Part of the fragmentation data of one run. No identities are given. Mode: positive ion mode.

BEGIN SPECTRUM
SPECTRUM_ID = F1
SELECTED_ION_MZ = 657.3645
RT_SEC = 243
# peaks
657.364 / 1000
303.047 / 24
END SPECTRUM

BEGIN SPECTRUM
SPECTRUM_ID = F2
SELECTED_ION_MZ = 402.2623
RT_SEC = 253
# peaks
402.262 / 1000
342.242 / 141
316.225 / 114
343.243 / 55
END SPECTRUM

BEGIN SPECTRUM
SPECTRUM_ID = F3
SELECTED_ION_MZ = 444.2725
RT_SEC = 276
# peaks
444.272 / 1000
384.253 / 170
358.236 / 126
385.257 / 69
324.225 / 50
225.166 / 44
298.219 / 40
359.241 / 34
END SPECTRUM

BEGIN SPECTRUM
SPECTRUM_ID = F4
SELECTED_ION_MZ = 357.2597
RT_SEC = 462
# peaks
357.260 / 1000
296.292 / 660
297.297 / 193
269.247 / 83
282.275 / 82
283.281 / 44
298.300 / 43
109.100 / 35
END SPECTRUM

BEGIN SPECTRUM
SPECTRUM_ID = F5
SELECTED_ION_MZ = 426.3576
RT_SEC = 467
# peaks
307.261 / 1000
332.102 / 360
308.266 / 251
426.353 / 124
333.104 / 85
109.101 / 74
95.085 / 58
231.077 / 55
184.038 / 48
259.079 / 41
309.272 / 38
287.080 / 33
129.059 / 31
123.116 / 31
202.050 / 30
350.111 / 29
263.070 / 27
134.061 / 26
99.048 / 25
147.118 / 25
158.057 / 24
123.084 / 23
151.150 / 23
276.103 / 23
175.149 / 22
196.042 / 22
306.061 / 22
149.130 / 21
233.102 / 21
END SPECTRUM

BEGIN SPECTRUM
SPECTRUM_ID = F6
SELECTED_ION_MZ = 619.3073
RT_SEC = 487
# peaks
619.307 / 1000
499.356 / 116
617.372 / 47
END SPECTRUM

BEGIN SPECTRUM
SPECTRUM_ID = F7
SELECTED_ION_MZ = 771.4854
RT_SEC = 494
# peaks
771.483 / 1000
END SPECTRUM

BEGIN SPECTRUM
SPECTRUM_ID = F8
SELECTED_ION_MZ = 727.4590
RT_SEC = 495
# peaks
727.457 / 1000
END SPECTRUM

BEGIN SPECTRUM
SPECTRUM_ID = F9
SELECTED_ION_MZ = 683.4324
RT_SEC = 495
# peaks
683.433 / 1000
597.313 / 23
END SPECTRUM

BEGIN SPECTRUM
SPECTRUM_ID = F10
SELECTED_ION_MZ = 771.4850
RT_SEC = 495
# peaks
771.484 / 1000
END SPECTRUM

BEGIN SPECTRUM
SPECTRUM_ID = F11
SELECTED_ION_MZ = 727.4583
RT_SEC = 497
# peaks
727.458 / 1000
END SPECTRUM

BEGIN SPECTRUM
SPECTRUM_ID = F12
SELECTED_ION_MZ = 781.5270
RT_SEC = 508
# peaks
781.527 / 1000
END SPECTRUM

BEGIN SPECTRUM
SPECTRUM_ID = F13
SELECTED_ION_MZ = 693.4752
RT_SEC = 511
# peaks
693.475 / 1000
END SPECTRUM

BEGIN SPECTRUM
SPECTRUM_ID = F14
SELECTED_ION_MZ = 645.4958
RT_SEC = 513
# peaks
133.086 / 1000
177.111 / 731
221.133 / 367
301.269 / 281
627.460 / 220
214.225 / 192
327.201 / 179
628.465 / 159
178.113 / 154
END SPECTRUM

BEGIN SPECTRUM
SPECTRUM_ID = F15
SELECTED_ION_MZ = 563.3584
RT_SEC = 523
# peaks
563.357 / 1000
561.397 / 360
333.187 / 94
177.111 / 75
133.086 / 52
144.076 / 51
166.088 / 42
289.165 / 34
221.135 / 31
END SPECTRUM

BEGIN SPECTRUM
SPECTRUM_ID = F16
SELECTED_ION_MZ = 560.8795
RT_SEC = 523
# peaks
144.079 / 1000
333.187 / 979
166.090 / 954
133.085 / 938
177.110 / 629
377.216 / 540
188.097 / 364
183.211 / 336
END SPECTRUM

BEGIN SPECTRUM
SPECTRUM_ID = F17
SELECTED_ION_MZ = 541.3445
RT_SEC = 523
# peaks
541.345 / 1000
177.112 / 71
333.189 / 68
133.087 / 68
144.077 / 49
283.261 / 42
166.088 / 37
421.237 / 30
538.838 / 28
340.315 / 26
221.135 / 26
188.103 / 24
215.127 / 24
399.277 / 24
331.173 / 24
419.221 / 23
429.276 / 22
378.219 / 22
539.332 / 20
481.262 / 19
538.341 / 19
385.178 / 18
END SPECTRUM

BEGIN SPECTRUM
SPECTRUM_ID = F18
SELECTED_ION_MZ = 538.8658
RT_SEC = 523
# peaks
133.085 / 1000
144.075 / 550
177.112 / 541
333.185 / 528
166.087 / 489
377.214 / 325
419.221 / 304
334.189 / 285
525.292 / 226
283.268 / 223
289.159 / 210
537.335 / 163
199.128 / 154
385.254 / 154
102.066 / 153
232.131 / 150
131.071 / 142
375.196 / 141
END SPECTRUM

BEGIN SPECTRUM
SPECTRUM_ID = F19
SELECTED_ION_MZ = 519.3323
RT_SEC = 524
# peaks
519.331 / 1000
517.368 / 180
144.078 / 63
333.182 / 48
166.087 / 44
133.085 / 35
177.111 / 34
516.823 / 30
377.215 / 29
516.317 / 26
399.276 / 24
397.124 / 20
342.059 / 19
395.117 / 16
221.138 / 16
421.229 / 15
331.176 / 15
289.161 / 15
END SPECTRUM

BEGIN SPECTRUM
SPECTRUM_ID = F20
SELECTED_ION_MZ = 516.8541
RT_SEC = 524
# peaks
177.111 / 1000
133.087 / 902
144.076 / 523
377.215 / 408
333.187 / 375
289.160 / 322
188.102 / 255
419.222 / 235
166.090 / 232
481.262 / 204
290.174 / 199
102.069 / 182
421.247 / 178
479.250 / 153
385.248 / 139
331.171 / 138
413.140 / 134
399.276 / 131
378.221 / 124
END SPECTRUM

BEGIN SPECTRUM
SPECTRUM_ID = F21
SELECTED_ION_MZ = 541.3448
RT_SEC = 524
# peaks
541.345 / 1000
283.263 / 330
215.126 / 209
333.184 / 86
216.131 / 72
377.213 / 71
284.265 / 67
133.087 / 54
177.113 / 45
166.089 / 42
221.133 / 41
375.206 / 41
188.102 / 40
144.076 / 40
285.264 / 36
END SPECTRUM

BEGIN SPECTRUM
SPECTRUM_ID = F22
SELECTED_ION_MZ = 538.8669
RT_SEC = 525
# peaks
283.264 / 1000
144.078 / 666
177.112 / 626
215.128 / 596
377.210 / 346
133.086 / 344
333.183 / 335
525.275 / 246
413.286 / 244
155.102 / 234
134.090 / 226
421.243 / 224
166.088 / 214
END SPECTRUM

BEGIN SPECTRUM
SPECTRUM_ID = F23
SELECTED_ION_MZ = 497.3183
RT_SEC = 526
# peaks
497.318 / 1000
144.077 / 63
133.086 / 62
177.111 / 52
333.187 / 44
377.214 / 43
494.804 / 40
494.309 / 39
289.158 / 29
481.259 / 23
334.193 / 22
166.089 / 21
437.242 / 18
495.318 / 18
243.120 / 15
421.235 / 14
217.103 / 13
385.253 / 13
END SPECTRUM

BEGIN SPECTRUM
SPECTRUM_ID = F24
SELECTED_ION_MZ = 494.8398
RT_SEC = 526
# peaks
133.086 / 1000
177.112 / 748
144.076 / 635
166.089 / 478
333.188 / 458
377.215 / 367
289.159 / 326
419.218 / 314
481.258 / 240
221.139 / 228
375.197 / 216
175.097 / 188
102.069 / 160
399.269 / 155
334.189 / 148
124.079 / 132
134.090 / 132
188.101 / 132
117.089 / 131
END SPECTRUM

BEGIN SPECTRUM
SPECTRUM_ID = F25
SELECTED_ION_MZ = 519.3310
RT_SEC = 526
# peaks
519.328 / 1000
517.370 / 151
133.085 / 84
333.185 / 51
177.111 / 51
289.163 / 47
377.211 / 44
516.824 / 41
166.087 / 34
516.323 / 34
282.277 / 32
END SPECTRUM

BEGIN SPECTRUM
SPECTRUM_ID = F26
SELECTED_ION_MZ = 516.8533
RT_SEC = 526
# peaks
133.086 / 1000
177.112 / 955
144.076 / 444
282.278 / 424
131.072 / 396
166.087 / 379
102.067 / 366
221.141 / 366
377.213 / 351
334.194 / 334
END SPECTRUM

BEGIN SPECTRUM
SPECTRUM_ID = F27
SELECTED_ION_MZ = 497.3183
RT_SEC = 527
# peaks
497.317 / 1000
289.156 / 52
333.188 / 42
375.204 / 41
133.086 / 40
144.077 / 38
377.210 / 37
177.112 / 36
334.185 / 33
419.221 / 30
290.172 / 27
END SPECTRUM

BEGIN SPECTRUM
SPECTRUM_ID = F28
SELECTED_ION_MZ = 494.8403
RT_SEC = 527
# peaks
333.189 / 1000
177.110 / 838
144.078 / 738
481.258 / 676
133.086 / 622
377.212 / 495
166.090 / 481
188.100 / 478
282.276 / 443
375.199 / 327
427.204 / 313
221.138 / 281
END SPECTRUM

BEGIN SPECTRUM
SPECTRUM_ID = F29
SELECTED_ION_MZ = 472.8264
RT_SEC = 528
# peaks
177.113 / 1000
333.187 / 823
377.213 / 790
144.077 / 748
133.085 / 746
289.160 / 529
347.160 / 363
376.210 / 361
385.265 / 327
188.100 / 314
375.200 / 301
282.275 / 279
102.065 / 277
437.233 / 277
331.172 / 268
166.086 / 261
421.238 / 254
221.135 / 252
290.167 / 235
399.276 / 235
END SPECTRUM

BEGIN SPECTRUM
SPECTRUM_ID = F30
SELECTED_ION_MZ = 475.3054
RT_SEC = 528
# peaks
475.304 / 1000
473.340 / 136
472.292 / 86
377.215 / 76
133.087 / 66
289.160 / 56
282.279 / 55
144.075 / 52
333.187 / 51
177.112 / 44
166.088 / 33
419.224 / 33
END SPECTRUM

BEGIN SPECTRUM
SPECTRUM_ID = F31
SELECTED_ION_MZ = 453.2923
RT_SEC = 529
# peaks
453.290 / 1000
133.085 / 101
144.077 / 92
177.110 / 90
333.185 / 62
421.240 / 51
450.792 / 47
450.284 / 47
378.219 / 40
189.042 / 37
437.228 / 36
END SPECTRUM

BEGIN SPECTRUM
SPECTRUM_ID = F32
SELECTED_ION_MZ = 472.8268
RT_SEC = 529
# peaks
133.086 / 1000
333.189 / 840
144.074 / 818
177.112 / 777
289.161 / 636
124.080 / 618
377.214 / 536
287.155 / 473
221.141 / 470
375.194 / 423
END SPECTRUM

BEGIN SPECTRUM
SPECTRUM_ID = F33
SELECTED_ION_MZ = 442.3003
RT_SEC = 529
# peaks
309.274 / 1000
333.188 / 422
177.111 / 352
310.284 / 335
323.289 / 329
289.157 / 232
377.213 / 219
END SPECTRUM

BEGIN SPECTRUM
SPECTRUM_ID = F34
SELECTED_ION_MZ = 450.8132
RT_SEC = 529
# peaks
133.086 / 1000
377.214 / 874
289.159 / 626
437.229 / 604
333.186 / 602
233.066 / 580
177.110 / 552
428.272 / 481
166.087 / 442
391.183 / 437
438.238 / 382
144.075 / 363
321.124 / 324
419.231 / 305
189.045 / 302
134.092 / 294
END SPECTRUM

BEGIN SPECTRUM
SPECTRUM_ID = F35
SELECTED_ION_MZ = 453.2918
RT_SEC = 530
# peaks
453.291 / 1000
333.188 / 97
133.083 / 80
450.781 / 78
437.245 / 65
177.111 / 63
166.089 / 62
287.143 / 53
377.203 / 51
378.210 / 51
END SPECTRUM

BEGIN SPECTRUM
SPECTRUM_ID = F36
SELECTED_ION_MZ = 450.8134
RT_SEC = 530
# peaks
177.109 / 1000
133.083 / 587
166.090 / 445
144.074 / 350
419.234 / 329
END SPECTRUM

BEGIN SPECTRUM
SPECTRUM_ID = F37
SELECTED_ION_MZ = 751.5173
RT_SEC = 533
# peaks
751.517 / 1000
END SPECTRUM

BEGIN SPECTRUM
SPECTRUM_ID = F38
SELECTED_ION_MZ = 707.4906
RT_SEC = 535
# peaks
707.490 / 1000
149.094 / 6
END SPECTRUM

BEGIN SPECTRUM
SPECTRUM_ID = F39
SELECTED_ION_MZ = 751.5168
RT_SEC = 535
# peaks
751.516 / 1000
177.111 / 14
133.087 / 12
747.971 / 10
731.531 / 9
END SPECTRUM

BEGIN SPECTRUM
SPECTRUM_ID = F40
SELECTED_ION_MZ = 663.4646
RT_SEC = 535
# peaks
663.464 / 1000
END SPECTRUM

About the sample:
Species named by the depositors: Homo sapiens
Instrument: maXis
Run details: material: child mattress dust; health: asthma
Title: Mattress Dust
Repository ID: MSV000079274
